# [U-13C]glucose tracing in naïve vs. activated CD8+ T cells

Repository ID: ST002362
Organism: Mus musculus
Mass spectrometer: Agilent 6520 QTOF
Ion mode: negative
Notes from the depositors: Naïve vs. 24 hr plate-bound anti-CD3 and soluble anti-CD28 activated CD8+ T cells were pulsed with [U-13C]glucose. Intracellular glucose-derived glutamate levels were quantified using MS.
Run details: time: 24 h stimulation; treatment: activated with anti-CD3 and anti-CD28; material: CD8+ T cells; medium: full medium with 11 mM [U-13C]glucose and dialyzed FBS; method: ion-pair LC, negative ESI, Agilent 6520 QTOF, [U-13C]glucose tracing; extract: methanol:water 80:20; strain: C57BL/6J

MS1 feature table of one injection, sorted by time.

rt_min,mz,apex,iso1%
8.62,294.950,1.4e3,-
8.63,689.095,1.4e3,-
8.63,172.830,1.3e3,-
8.64,641.091,1.4e3,-
8.64,709.066,1.5e3,64
8.66,621.123,4.2e3,-
8.66,687.090,2.2e3,-
8.66,343.042,1.4e3,-
8.66,248.961,1.2e3,-
8.68,164.836,1.3e3,-
8.70,170.869,2.9e3,-
8.71,126.881,2.2e3,-
8.71,172.866,1.9e3,-
8.71,309.056,1.5e3,-
8.71,128.878,1.4e3,-
8.73,248.885,2.0e3,-
8.73,160.841,4.2e3,-
8.73,136.908,1.8e3,-
8.73,240.855,1.8e3,-
8.75,617.111,3.3e3,-
8.75,180.899,2.7e3,-
8.75,614.101,1.7e3,-
8.76,238.858,2.7e3,-
8.78,102.949,2.6e3,-
8.79,982.990,1.5e3,-
8.79,629.000,1.2e3,-
8.80,631.003,1.3e3,-
8.80,228.064,1.3e3,-
8.80,336.859,1.9e3,-
8.80,529.945,1.4e3,-
8.81,673.036,1.2e3,-
8.82,618.113,2.9e3,-
8.82,622.127,1.9e3,-
8.83,258.915,1.4e3,-
8.83,641.096,1.4e3,-
8.85,632.003,1.3e3,-
8.86,240.909,2.5e3,-
8.86,630.002,2.2e3,-
8.86,575.080,2.8e3,-
8.86,598.066,2.1e3,44
8.87,196.890,2.4e3,-
8.88,226.976,1.2e3,-
8.88,630.993,1.3e3,-
8.89,579.093,3.7e3,-
8.89,628.998,1.6e3,-
8.89,69.068,1.4e3,-
8.90,571.067,3.0e3,30
8.90,170.833,2.0e3,-
8.90,631.993,1.2e3,-
8.91,172.830,1.8e3,-
8.91,168.836,1.3e3,-
8.92,547.955,1.3e3,-
8.94,962.408,2.1e3,-
8.96,189.931,1.8e3,-
8.96,145.941,1.5e3,-
9.00,175.959,1.6e3,-
9.00,126.881,1.4e3,-
9.00,208.917,1.2e3,-
9.01,242.943,3.4e3,-
9.01,166.924,1.5e3,-
9.01,450.845,1.8e3,-
9.01,957.970,1.6e3,-
9.01,434.872,3.2e3,-
9.01,130.966,2.6e3,-
9.01,372.901,2.3e3,-
9.01,248.895,1.4e3,-
9.02,660.037,2.3e3,-
9.02,502.860,1.4e3,-
9.02,320.886,4.0e3,-
9.02,180.906,1.8e3,-
9.03,164.929,4.0e3,-
9.03,226.921,2.6e3,-
9.03,170.870,1.9e3,-
9.03,310.871,2.1e3,-
9.04,294.888,1.7e3,-
9.05,180.972,1.6e3,-
9.06,238.862,1.4e3,-
9.07,226.922,2.2e3,-
9.10,238.859,1.5e3,-
9.11,1131.487,1.7e3,-
9.12,345.008,1.3e3,-
9.15,238.859,1.7e3,-
9.16,345.010,1.3e3,-
9.18,618.113,1.3e3,-
9.20,345.006,1.7e3,-
9.20,170.869,1.2e3,-
9.22,226.923,1.3e3,-
9.22,69.069,1.3e3,-
9.23,116.928,1.2e3,-
9.23,164.932,2.1e3,-
9.27,630.959,1.2e3,-
9.29,240.911,1.2e3,-
9.33,563.924,1.3e3,-
9.34,240.909,1.6e3,-
9.34,69.068,1.4e3,-
9.35,164.937,1.6e3,-
9.42,164.933,1.6e3,-
9.47,69.069,1.4e3,-
9.51,564.922,1.3e3,-
9.55,431.037,1.4e3,-
